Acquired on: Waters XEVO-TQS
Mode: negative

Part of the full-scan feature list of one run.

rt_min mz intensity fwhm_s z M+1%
6.08 292.249 3.4e6 92 - -
6.08 284.438 1.6e6 21 - -
6.12 294.489 6.2e6 45 - -
6.12 294.937 5.9e6 90 - -
6.12 292.825 5.3e6 47 - -
6.12 296.474 5.0e6 47 - -
6.12 212.225 4.9e6 21 - -
6.12 62.219 4.1e6 24 - -
6.12 203.198 3.7e6 63 - -
6.17 207.936 6.6e6 42 - -
6.17 294.809 6.3e6 74 - -
6.17 294.681 5.6e6 100 - -
6.17 61.771 3.9e6 53 - -
6.17 295.129 3.5e6 76 - -
6.17 221.828 2.6e6 29 - -
6.17 401.523 1.9e6 26 - -
6.17 403.316 1.7e6 16 - -
6.17 115.936 1.5e6 26 - -
6.21 205.375 1.1e7 105 - -
6.21 255.054 8.3e6 119 - -
6.21 292.761 6.0e6 47 - -
6.21 208.064 5.3e6 84 - -
6.21 303.451 4.8e6 40 - -
6.21 296.986 4.5e6 37 - -
6.21 296.794 4.4e6 24 - -
6.21 223.877 4.1e6 47 - -
6.21 292.377 4.1e6 50 - -
6.21 62.027 4.1e6 90 - -
6.21 207.424 4.0e6 76 - -
6.21 223.941 3.7e6 79 - -
6.21 223.557 3.6e6 76 - -
6.21 296.410 3.0e6 111 - -
6.21 204.863 2.3e6 42 - -
6.21 256.398 2.3e6 24 - -
6.21 150.701 2.1e6 37 - -
6.21 204.991 2.1e6 21 - -
6.21 314.078 1.8e6 29 - -
6.21 316.255 1.6e6 13 - -
6.21 392.817 1.4e6 18 - -
6.26 114.400 1.2e7 116 - -
